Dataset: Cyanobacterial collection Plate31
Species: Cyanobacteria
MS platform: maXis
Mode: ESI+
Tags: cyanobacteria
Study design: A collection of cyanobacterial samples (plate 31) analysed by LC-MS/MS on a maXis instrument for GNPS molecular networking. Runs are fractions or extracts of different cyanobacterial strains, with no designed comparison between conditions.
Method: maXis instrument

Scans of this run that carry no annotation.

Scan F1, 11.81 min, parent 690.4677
n;m/z;intensity
1;686.4390;100
2;687.4424;98
3;622.4806;84
4;623.4840;47
5;688.4458;26
6;625.4496;8
7;624.4855;8
8;688.5304;7
9;233.8194;7
10;273.0557;7
11;156.9487;6
12;663.4634;6
13;685.4162;6
14;354.1445;6
15;218.1327;5
16;472.8342;5
17;304.3411;5
18;259.2094;5
19;272.1882;5
20;454.8581;5
21;477.9808;5
22;623.4017;5
23;626.4496;5
24;440.0146;5
25;621.9813;5
26;353.2275;5
27;369.2060;5
28;622.9893;5
29;621.4751;4
30;629.4938;4
31;636.5391;4
32;191.1238;4
33;574.4615;4
34;621.8439;4
35;333.2486;4
36;430.8971;4

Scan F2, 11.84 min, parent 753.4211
n;m/z;intensity
1;685.4346;100
2;686.4380;40
3;753.4299;20
4;471.2406;15
5;622.4839;13
6;472.2424;12
7;683.4498;10
8;749.4669;10
9;750.5085;9
10;509.8412;8
11;687.5550;8
12;711.4091;8
13;464.2404;7
14;243.9490;7
15;191.0332;7
16;573.4990;7
17;662.6518;7
18;90.9769;6
19;437.3515;6
20;447.8904;6
21;157.0507;6
22;337.1711;6
23;687.4389;6
24;217.0790;6
25;391.2609;6
26;498.8640;6
27;573.3132;6
28;749.5444;6
29;479.3617;6
30;226.9504;6
31;542.3209;6
32;681.4619;6
33;229.2017;5
34;498.9242;5
35;426.9998;5
36;566.4195;5

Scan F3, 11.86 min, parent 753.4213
n;m/z;intensity
1;685.4328;100
2;686.4380;44
3;687.4349;15
4;753.4189;15
5;684.4682;7
6;226.9494;7
7;688.4416;6
8;751.5306;6
9;685.6945;5
10;471.2308;5
11;188.1256;5
12;750.5116;5
13;161.0973;4
14;331.2328;4
15;682.6678;4
16;694.3446;4
17;714.4000;4
18;158.8795;4
19;551.3630;4
20;447.8939;4
21;584.1761;4
22;497.2910;4
23;347.2050;4
24;379.9272;4
25;694.4023;4
26;201.0868;3
27;317.2203;3
28;316.1967;3
29;374.2538;3
30;692.2798;3
31;440.3153;3
32;558.2728;3
33;645.4122;3
34;152.1415;3
35;197.1690;3
36;343.9049;3

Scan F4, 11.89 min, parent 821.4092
n;m/z;intensity
1;685.6003;100
2;686.5952;31
3;687.6033;13
4;161.1450;11
5;121.1296;9
6;753.6028;8
7;156.1738;7
8;155.1655;7
9;157.1230;6
10;227.0159;6
11;569.4131;6
12;161.0596;5
13;344.9504;5
14;357.2466;5
15;478.5595;5
16;329.3165;5
17;764.7622;5
18;274.2530;5
19;687.7255;5
20;159.0004;5
21;440.7410;5
22;184.1237;5
23;578.8563;5
24;681.6229;5
25;546.4983;5
26;606.6269;5
27;805.0241;5
28;435.9860;4
29;684.7966;4
30;285.2925;4
31;358.3120;4
32;482.3246;4
33;656.9072;4
34;726.6604;4
35;158.1301;4
36;181.1352;4

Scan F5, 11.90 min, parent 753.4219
n;m/z;intensity
1;685.7555;100
2;686.7573;68
3;687.7735;11
4;751.8635;9
5;227.0579;6
6;471.4609;6
7;711.7244;6
8;683.7883;5
9;750.8119;5
10;688.7466;4
11;608.5457;4
12;281.3451;4
13;472.4640;4
14;686.8864;4
15;750.8754;4
16;597.7267;4
17;349.3861;4
18;200.2367;4
19;639.3129;4
20;710.7319;4
21;618.7386;4
22;424.5015;4
23;423.9930;4
24;431.1230;4
25;363.1133;3
26;246.2107;3
27;617.1155;3
28;622.8256;3
29;473.5073;3
30;687.2047;3
31;689.9941;3
32;227.2491;3
33;686.9525;3
34;221.9388;3
35;405.1146;3
36;473.4770;3

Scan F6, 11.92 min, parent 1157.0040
n;m/z;intensity
1;494.8013;100
2;495.8006;25
3;227.0571;21
4;363.1003;20
5;499.1384;16
6;491.6856;10
7;1155.3038;9
8;460.4345;7
9;452.4094;7
10;319.3695;7
11;1154.2863;7
12;491.6568;7
13;883.9229;7
14;494.8834;6
15;686.7612;6
16;687.7411;6
17;500.1421;6
18;566.7614;6
19;747.8579;6
20;310.1938;6
21;285.2182;6
22;433.9998;6
23;492.5999;6
24;596.7488;5
25;681.7725;5
26;801.9908;5
27;493.7759;5
28;685.7540;5
29;739.1784;5
30;458.5016;5
31;567.1406;5
32;694.1995;5
33;177.8013;5
34;214.2514;5
35;362.8190;5
36;993.2639;5

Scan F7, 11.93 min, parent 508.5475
n;m/z;intensity
1;505.5798;100
2;105.1037;87
3;107.1297;79
4;505.6550;76
5;245.1812;74
6;424.6577;73
7;146.9304;71
8;199.1819;69
9;469.5524;69
10;228.0933;68
11;468.7547;66
12;470.7221;66
13;497.4990;66
14;227.2373;65
15;371.3394;65
16;217.0257;63
17;344.9318;61
18;506.7952;61
19;398.4314;58
20;405.7162;58
21;227.0638;53

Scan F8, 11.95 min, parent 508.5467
n;m/z;intensity
1;371.2512;100
2;209.9400;79
3;325.7608;74
4;439.2688;74
5;133.1332;73
6;504.0401;73
7;430.6573;71
8;354.1530;66
9;505.4365;64
10;505.5472;63
11;382.2316;62
12;388.8012;62
13;447.6963;59
14;235.2371;58
15;410.3121;58
16;227.0087;56
17;313.2519;56
18;372.2652;56
19;441.2548;56
20;506.5580;55
21;462.4211;53
22;242.9777;52
23;410.8041;52
24;141.0021;51
25;275.7646;51
26;492.4442;51
27;361.3777;49
28;196.1575;48

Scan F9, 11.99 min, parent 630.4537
n;m/z;intensity
1;627.4526;100
2;371.2160;64
3;628.4612;43
4;362.9249;37
5;630.4527;36
6;374.2144;27
7;158.9661;25
8;226.9530;25
9;369.1996;24
10;229.1613;22
11;370.2036;21
12;372.2243;20
13;356.2082;17
14;324.1822;17
15;376.2291;17
16;626.4431;17
17;498.9057;16
18;150.0882;14
19;273.9432;13
20;430.9157;12
21;324.3229;12
22;117.0718;11
23;195.1167;11
24;327.2362;11
25;563.3806;11
26;627.6449;11
27;628.3979;10
28;555.1618;10
29;628.9020;10
30;152.0438;10
31;270.1228;10
32;393.2848;10
33;425.2515;10
34;533.4235;10
35;119.0830;10
36;123.0222;10

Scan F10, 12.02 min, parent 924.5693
n;m/z;intensity
1;537.4831;100
2;645.5730;78
3;538.4844;50
4;613.5373;43
5;581.4955;29
6;614.5375;28
7;646.5853;23
8;539.4838;22
9;227.0596;22
10;921.9860;19
11;643.5900;17
12;647.5813;15
13;922.0181;15
14;922.4583;14
15;923.0092;14
16;644.5872;13
17;228.0639;12
18;312.0650;12
19;615.5380;12
20;569.5219;10
21;643.5483;9
22;663.5795;9
23;499.1426;8
24;540.5039;8
25;921.8054;8
26;582.4943;8
27;613.6511;8
28;642.5795;8
29;922.0797;8
30;382.8837;8
31;518.5292;8
32;627.5240;8
33;787.6769;8
34;175.8352;8
35;262.3095;7
36;296.3292;7

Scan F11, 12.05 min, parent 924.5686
n;m/z;intensity
1;537.4815;100
2;645.5710;81
3;227.0590;43
4;538.4828;37
5;646.5754;35
6;613.5353;34
7;614.5327;29
8;922.0182;25
9;647.5974;21
10;922.4507;18
11;923.0089;18
12;643.5892;17
13;647.5737;17
14;720.1910;16
15;159.0402;14
16;615.5299;13
17;570.5244;13
18;553.4898;13
19;642.5573;12
20;261.2726;12
21;539.4974;11
22;363.1033;11
23;644.5841;10
24;243.0574;10
25;922.5667;10
26;594.5193;9
27;858.8164;9
28;266.0855;9
29;429.8929;9
30;538.2004;9
31;305.2710;9
32;482.9906;9
33;855.9826;8
34;173.2184;8
35;266.1959;8
36;581.4778;8

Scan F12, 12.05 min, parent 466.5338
n;m/z;intensity
1;464.0055;100
2;451.5137;78
3;299.2834;67
4;198.2451;62
5;335.3031;59
6;159.0377;56
7;234.9422;51
8;464.7401;46

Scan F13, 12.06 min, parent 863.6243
n;m/z;intensity
1;227.0545;100
2;861.9568;49
3;263.2453;46
4;587.4891;46
5;385.3533;38
6;494.8087;33
7;226.9798;33
8;861.1287;33
9;363.1024;32
10;366.4086;32
11;489.1085;32
12;573.6846;32
13;601.6677;32
14;321.1090;31
15;353.4025;31
16;608.7294;31
17;431.1215;31
18;574.3046;31
19;537.7103;30
20;667.3911;30
21;693.1742;30
22;359.4231;29
23;393.0112;29
24;450.8413;29
25;843.9383;29
26;206.7774;29
27;497.0475;29
28;497.5003;29
29;525.6430;29
30;609.6516;29
31;686.7538;29
32;338.3428;28
33;392.3800;28
34;479.3095;28
35;225.1959;28
36;401.3943;28

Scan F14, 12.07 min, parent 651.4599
n;m/z;intensity
1;369.2910;100
2;648.6509;65
3;649.6552;53
4;370.2941;27
5;227.0088;20
6;371.3009;15
7;159.0035;13
8;363.0188;13
9;431.0253;12
10;367.3363;9
11;649.5411;8
12;447.9987;8
13;519.4969;8
14;244.0027;8
15;328.3175;7
16;447.4029;7
17;81.0410;6
18;292.0024;6
19;158.1505;6
20;399.3403;6
21;649.0757;6
22;339.2694;6
23;176.0038;6
24;648.0264;6
25;146.1492;6
26;298.0984;6
27;546.9976;6
28;635.0374;6
29;230.0222;5
30;584.0076;5
31;129.1538;5
32;649.2837;5
33;152.1765;5
34;163.1939;5
35;583.2238;5
36;236.1485;5

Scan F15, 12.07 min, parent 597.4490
n;m/z;intensity
1;595.6123;100
2;227.0066;77
3;159.0045;76
4;232.1918;69
5;235.1920;67
6;294.9978;59
7;431.0263;57
8;567.0231;56
9;320.9513;54
10;343.3486;52
11;363.0259;52
12;312.3756;51
13;511.5231;51
14;434.8448;50
15;173.1750;48
16;137.1295;47
17;553.5157;47
18;498.3868;44
19;344.3193;43
20;595.5124;43
21;445.0105;42
22;145.1355;41
23;177.1608;41
24;285.2932;41
25;328.1552;41
26;312.3059;40
27;413.3226;40
28;339.2779;39
29;284.9907;38
30;389.3089;38
31;194.1421;37
32;334.1826;37
33;465.3162;37
34;218.1318;36
35;314.6671;36
36;324.2654;36

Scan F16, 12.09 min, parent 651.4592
n;m/z;intensity
1;369.2064;100
2;651.4649;81
3;649.4958;54
4;648.4992;53
5;370.2068;30
6;158.9597;17
7;612.4410;17
8;227.9608;13
9;226.9519;12
10;366.2297;11
11;362.9316;10
12;187.1498;10
13;175.0403;9
14;367.2529;9
15;399.2216;8
16;368.3330;8
17;647.4611;8
18;313.7211;8
19;107.9667;8
20;155.0423;8
21;90.0963;8
22;137.0551;8
23;585.5052;8
24;121.0661;7
25;129.9681;7
26;152.1417;7
27;431.9243;7
28;329.3186;7
29;376.2049;7
30;175.9604;7
31;227.1393;7
32;236.1383;7
33;373.2269;7
34;411.1840;7
35;367.3063;7
36;375.2125;7

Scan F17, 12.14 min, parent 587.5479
n;m/z;intensity
1;587.5479;100
2;585.4457;14
3;216.9285;8
4;585.5302;8
5;554.8716;7
6;229.0139;7
7;435.2169;7
8;437.1789;7
9;158.8338;7
10;317.2086;7
11;297.2469;6
12;327.2365;6
13;329.2051;6
14;429.3123;6
15;494.5946;6
16;584.2270;6
17;232.1478;6
18;584.3485;6
19;332.2345;6
20;403.2183;6
21;170.1553;6
22;585.2906;6
23;432.1913;5
24;158.9592;5
25;312.1565;5
26;329.1582;5
27;554.1311;5
28;226.9441;5
29;338.1556;5
30;371.2247;5
31;444.6929;5
32;444.7265;5
33;386.8527;4
34;584.8837;4

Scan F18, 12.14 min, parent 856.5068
n;m/z;intensity
1;856.5022;100
2;344.2579;39
3;366.2393;33
4;513.2589;27
5;226.9530;25
6;345.2549;20
7;853.5631;19
8;185.0448;18
9;307.0891;16
10;367.2430;16
11;294.9277;14
12;457.2006;14
13;625.4236;12
14;843.0182;11
15;494.5680;11
16;788.7586;11
17;280.1346;10
18;447.3830;10
19;461.3526;10
20;630.5557;10
21;107.0871;10
22;449.2901;10
23;124.9570;10
24;753.5281;9
25;472.9494;9
26;253.0676;9
27;713.5414;9
28;853.4608;9
29;329.0643;9
30;585.4784;9
31;193.1232;9
32;547.3913;9
33;181.0436;8
34;437.1955;8
35;582.2900;8
36;597.4238;8

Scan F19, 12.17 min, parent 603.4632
n;m/z;intensity
1;347.2191;100
2;348.2196;52
3;147.1135;25
4;161.1319;24
5;226.9487;22
6;315.1966;21
7;349.2253;20
8;603.4690;15
9;133.0997;14
10;193.1160;14
11;316.1979;13
12;187.1134;13
13;153.0924;12
14;318.3542;12
15;600.4417;11
16;317.2065;11
17;348.2723;11
18;158.9691;10
19;171.0755;10
20;185.1421;10
21;571.9859;10
22;514.7799;9
23;285.2171;9
24;600.5090;9
25;63.9011;9
26;91.0542;9
27;115.0563;9
28;173.1355;9
29;222.1150;9
30;93.0708;9
31;353.2512;9
32;564.4570;9
33;54.9342;8
34;149.0221;8
35;208.2062;8
36;218.1259;8

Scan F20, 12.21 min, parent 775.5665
n;m/z;intensity
1;775.5643;100
2;226.9496;26
3;773.5999;12
4;435.2138;11
5;568.8997;11
6;773.5587;9
7;118.1209;9
8;172.1189;9
9;707.5430;8
10;772.5637;8
11;136.0756;8
12;171.1151;8
13;461.3836;8
14;692.8081;8
15;400.2394;8
16;712.2465;8
17;158.9698;8
18;704.6026;8
19;342.1794;8
20;566.8872;7
21;731.0172;7
22;773.3923;7
23;235.0899;7
24;329.2420;7
25;454.2466;7
26;224.9903;7
27;519.2663;7
28;159.9649;7
29;326.8665;7
30;336.1282;7
31;421.9104;7
32;495.5642;7
33;547.2995;7
34;669.4559;7
35;709.4977;7
36;773.6691;7

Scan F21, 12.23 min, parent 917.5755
n;m/z;intensity
1;917.5742;100
2;537.2236;81
3;645.2688;62
4;579.2614;59
5;565.2463;55
6;639.2822;46
7;580.2631;39
8;613.2425;34
9;607.2505;30
10;552.2709;22
11;640.2811;19
12;503.2392;18
13;581.2277;15
14;566.2444;15
15;581.2672;14
16;553.2719;14
17;521.2599;14
18;480.2577;12
19;226.9548;12
20;591.2480;12
21;535.2641;12
22;563.2332;11
23;641.2466;10
24;843.5375;10
25;504.2434;10
26;608.2672;10
27;609.2532;9
28;519.2300;9
29;638.2687;9
30;549.2326;9
31;536.2515;8
32;531.2496;8
33;623.2506;8
34;592.2605;8
35;572.3832;8
36;799.5434;7

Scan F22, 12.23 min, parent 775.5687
n;m/z;intensity
1;775.5689;100
2;226.9528;15
3;118.1225;9
4;494.5417;9
5;662.9011;8
6;631.9274;7
7;773.5018;7
8;113.0714;7
9;369.2076;7
10;515.2289;7
11;158.9657;7
12;730.0652;7
13;191.1814;6
14;491.2982;6
15;664.8707;6
16;343.2170;6
17;360.2112;6
18;772.5792;6
19;116.1051;6
20;243.9326;6
21;495.5728;6
22;773.4307;6
23;169.0879;6
24;255.1781;6
25;455.3460;6
26;590.3055;6
27;453.2796;6
28;613.4630;6
29;666.5433;6
30;773.6596;6
31;175.1005;5
32;184.8883;5
33;430.9138;5
34;433.2067;5
35;706.6435;5
36;301.1999;5

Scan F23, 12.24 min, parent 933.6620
n;m/z;intensity
1;933.6608;100
2;226.9479;24
3;931.5322;13
4;679.3886;13
5;371.1620;12
6;776.8224;12
7;931.7241;11
8;221.0819;11
9;456.8421;11
10;185.0778;10
11;489.5409;10
12;369.2125;10
13;379.9579;10
14;623.2223;10
15;191.1044;9
16;297.1310;9
17;243.9606;9
18;335.2095;9
19;351.1394;9
20;541.3562;9
21;417.2143;9
22;852.4543;9
23;863.6210;9
24;930.5989;9
25;238.1883;9
26;330.1528;9
27;452.8480;9
28;565.4667;9
29;566.9380;9
30;712.1086;9
31;786.5321;9
32;844.6219;9
33;155.0990;9
34;294.9547;9
35;398.2830;9
36;469.2487;9

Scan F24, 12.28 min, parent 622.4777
n;m/z;intensity
1;369.2971;100
2;370.3038;25
3;620.5710;16
4;93.0946;13
5;149.1697;11
6;367.2724;11
7;620.6790;11
8;311.3708;10
9;584.3856;10
10;612.8439;10
11;218.1641;10
12;107.9958;9
13;353.9805;9
14;354.2299;9
15;352.9909;9
16;353.3650;9
17;369.1592;9
18;555.4586;9
19;619.5776;9
20;216.9779;9
21;262.1866;9
22;301.2793;9
23;495.7129;9
24;195.1388;8
25;353.1817;8
26;420.9913;8
27;520.2961;8
28;620.7385;8
29;132.0695;8
30;171.1505;8
31;460.3592;8
32;471.4782;8
33;583.6397;7

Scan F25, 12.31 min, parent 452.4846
n;m/z;intensity
1;452.4817;100
2;228.2310;13
3;216.9141;12
4;450.4323;12
5;134.1161;11
6;374.3646;11
7;381.2931;11
8;256.2613;11
9;242.2504;10
10;288.9710;10
11;226.9629;10
12;318.9767;9
13;228.9178;9
14;171.0706;9
15;435.2175;9
16;257.2643;8
17;112.0746;8
18;214.2607;8
19;450.2549;8
20;227.1206;8
21;298.3050;8
22;404.0584;7
23;128.1408;7
24;226.2546;7
25;450.7322;7
26;433.4342;7
27;261.0255;5

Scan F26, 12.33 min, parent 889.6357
n;m/z;intensity
1;887.7934;100
2;611.4231;45
3;591.3985;43
4;609.4236;35
5;593.3894;24
6;533.3517;23
7;611.3969;22
8;549.3911;21
9;531.3814;20
10;617.0305;15
11;608.4219;15
12;159.0007;15
13;431.0118;14
14;610.4189;14
15;309.3496;14
16;534.3552;13
17;227.0094;13
18;517.3470;12
19;548.3853;12
20;611.4125;10
21;592.4225;10
22;550.3883;10
23;644.1906;10
24;474.8170;9
25;886.9044;9
26;540.3686;9
27;474.4528;9
28;517.5853;9
29;526.9742;9
30;147.1444;9
31;477.3404;9
32;535.3342;9
33;395.1210;8
34;477.4578;8
35;488.3579;8
36;559.3824;8

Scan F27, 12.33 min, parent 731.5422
n;m/z;intensity
1;686.6167;100
2;687.6176;60
3;227.0060;25
4;159.0003;20
5;360.3896;15
6;431.3094;15
7;665.7321;14
8;431.0188;14
9;688.5740;13
10;444.4712;13
11;729.8866;13
12;688.6191;13
13;266.1955;12
14;174.9053;12
15;589.5851;12
16;729.6633;12
17;91.0264;12
18;324.9730;12
19;322.2683;11
20;218.9766;11
21;531.2872;11
22;279.1945;11
23;508.7521;11
24;665.4399;11
25;421.8622;10
26;448.3824;10
27;601.3588;10
28;641.1226;10
29;236.1458;10
30;503.4682;10
31;217.2627;10
32;575.6618;10
33;728.7752;10
34;183.1099;10
35;205.1662;10
36;347.3003;10

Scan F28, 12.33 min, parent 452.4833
n;m/z;intensity
1;228.2905;100
2;200.2551;92
3;170.2068;65
4;449.5384;60
5;417.1941;59
6;138.0187;57
7;174.1690;57
8;406.2290;49
9;363.0281;47
10;450.8726;47
11;325.0591;46
12;346.2994;45
13;73.9919;44
14;165.1985;44
15;315.1308;44
16;181.0365;43
17;187.0798;43
18;110.9512;42
19;440.8612;41
20;229.0154;39
21;401.8400;39
22;385.2808;38
23;237.2819;37
24;369.4122;37
25;449.4199;37
26;227.0093;35
27;371.2603;29

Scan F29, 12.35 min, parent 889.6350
n;m/z;intensity
1;593.5444;100
2;611.5676;97
3;888.0195;87
4;591.5639;82
5;609.5863;73
6;608.5767;66
7;594.5456;52
8;886.1038;51
9;159.0398;50
10;610.5670;47
11;549.5320;40
12;534.4866;38
13;888.1209;38
14;559.5120;35
15;887.0372;32
16;870.0223;30
17;531.5173;27
18;494.7995;26
19;558.5294;25
20;550.5250;25
21;536.4930;24
22;550.9571;24
23;376.4157;23
24;561.5092;23
25;886.2028;23
26;592.5590;23
27;255.0794;22
28;365.1234;22
29;582.5676;22
30;623.7892;22
31;870.6946;22
32;613.5662;21
33;725.8668;21
34;193.2002;21
35;458.5407;21
36;130.0569;21

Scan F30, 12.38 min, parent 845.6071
n;m/z;intensity
1;159.0415;100
2;227.0642;95
3;843.9983;87
4;566.5551;69
5;503.5146;68
6;217.0374;62
7;504.4978;62
8;175.2143;57
9;287.0995;57
10;738.8636;57
11;564.5621;56
12;494.7308;55
13;753.8030;55
14;652.7896;52
15;841.2876;52
16;422.0049;51
17;707.9590;51
18;168.7893;50
19;201.0489;50
20;217.1932;50
21;431.1697;50
22;523.7166;50
23;557.7084;50
24;438.4090;49
25;547.2831;49
26;614.5630;49
27;675.2523;49
28;683.8304;49
29;773.9456;49
30;243.0422;48
31;623.7667;48
32;842.1292;48
33;185.2001;46
34;363.1161;46
35;510.7097;46
36;431.1266;45

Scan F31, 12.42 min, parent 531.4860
n;m/z;intensity
1;227.0078;100
2;158.9996;36
3;529.5170;34
4;51.0606;32
5;93.1001;30
6;329.3341;30
7;279.2997;28
8;320.7549;28
9;496.9442;28
10;207.0285;28
11;346.2605;27
12;446.0527;26
13;528.6794;26
14;252.2233;24
15;279.2498;24
16;486.5101;24
17;529.9461;24
18;281.3092;24
19;336.3399;24
20;528.5769;24
21;299.9188;23
22;417.3143;23
23;107.9935;22
24;151.0764;21
25;428.6743;21
26;529.5818;21
27;529.6959;21
28;91.0013;21
29;336.9170;21
30;397.0049;21
31;480.0078;21
32;236.8396;20

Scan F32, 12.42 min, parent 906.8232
n;m/z;intensity
1;227.0095;100
2;567.4007;88
3;627.4405;85
4;903.7943;53
5;626.4216;51
6;902.8129;50
7;628.4409;45
8;904.7933;42
9;431.0222;38
10;661.4728;30
11;537.3498;29
12;567.0270;27
13;635.0344;26
14;631.4046;26
15;519.3901;25
16;587.4009;25
17;581.3546;24
18;564.4044;24
19;593.3895;24
20;575.4128;24
21;515.3750;23
22;568.3920;23
23;521.3757;23
24;553.3621;23
25;594.4151;21
26;499.0264;20
27;520.3716;19
28;636.0396;19
29;226.8717;19
30;592.4186;19
31;613.4003;19
32;557.3538;18
33;623.4432;18
34;159.0034;17
35;676.4860;17
36;577.3998;17

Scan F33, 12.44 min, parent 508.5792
n;m/z;intensity
1;371.3466;100
2;227.0591;96
3;302.3584;85
4;446.9322;82
5;66.9318;78
6;478.5308;76
7;191.8538;72
8;441.5197;72
9;492.8018;70
10;373.3646;66
11;398.4164;66
12;152.8279;62
13;195.1019;62
14;447.5174;62
15;505.7584;61
16;184.9844;58
17;506.8123;57
18;163.9910;55
19;193.0358;54
20;253.1580;53
21;506.7273;53
22;230.1105;51
23;244.0526;51
24;310.9057;51

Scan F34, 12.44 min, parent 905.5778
n;m/z;intensity
1;627.6005;100
2;227.0667;84
3;563.5493;83
4;626.5915;72
5;537.4984;69
6;904.0308;69
7;903.0449;57
8;591.5568;50
9;902.0443;50
10;567.5493;49
11;623.6045;48
12;628.5953;41
13;592.5610;39
14;568.5571;39
15;575.5535;39
16;363.1064;39
17;631.5706;38
18;555.5259;37
19;531.4969;34
20;662.6427;33
21;663.6174;28
22;703.2065;27
23;624.5909;27
24;625.5948;26
25;661.6271;26
26;564.5450;25
27;593.5458;25
28;565.5652;24
29;902.1516;24
30;567.1794;23
31;532.5298;21
32;594.5914;21
33;149.1320;20
34;576.5538;20
35;887.0146;20
36;544.8217;19

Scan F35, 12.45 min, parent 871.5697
n;m/z;intensity
1;593.5729;100
2;594.5735;33
3;592.5629;28
4;227.0660;27
5;534.5301;24
6;533.5220;16
7;159.0412;15
8;870.0556;14
9;567.1923;13
10;635.1931;11
11;244.0620;9
12;131.1550;9
13;805.2396;9
14;194.2408;9
15;665.1837;9
16;781.2545;9
17;788.9688;8
18;529.1102;8
19;499.1638;8
20;653.1647;8
21;737.2286;8
22;205.1978;7
23;732.1619;7
24;54.8987;7
25;295.0849;7
26;495.8159;7
27;868.1142;7
28;397.4264;7
29;575.5723;7
30;587.6271;7
31;736.8179;7
32;745.8642;7
33;595.5804;7
34;295.1636;7
35;360.4082;7
36;363.1158;7

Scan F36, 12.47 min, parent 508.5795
n;m/z;intensity
1;506.5430;100
2;254.3111;86
3;505.5436;82
4;224.1643;76
5;371.2572;70
6;97.0910;55
7;329.3398;54
8;405.2103;48
9;284.3556;47
10;373.2398;46
11;207.2411;45
12;227.0164;45
13;159.0149;43
14;175.9888;43
15;191.1527;43
16;441.4048;42
17;366.4262;41
18;439.2633;41
19;446.0879;41
20;481.1614;41
21;504.5044;41
22;437.3572;39
23;506.6892;37
24;437.2954;33

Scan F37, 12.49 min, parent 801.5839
n;m/z;intensity
1;801.5817;100
2;226.9514;6
3;498.8988;6
4;430.9197;5
5;362.9290;3
6;294.9246;3
7;242.9162;3
8;531.2008;2
9;513.7192;2
10;787.5997;2
11;89.8975;2
12;158.9633;2
13;683.6841;2
14;136.1116;2
15;238.1413;2
16;667.1691;2
17;127.1399;2
18;350.3143;2
19;496.3039;2
20;542.8554;2
21;421.2714;2
22;797.9566;2
23;799.9086;2
24;127.0838;2
25;799.7029;2
26;431.9218;2
27;466.5261;2
28;566.8738;2
29;666.8761;2
30;530.9485;2
31;547.3394;2
32;558.9287;2
33;798.6305;2
34;151.0748;2
35;325.2050;2
36;420.8997;2
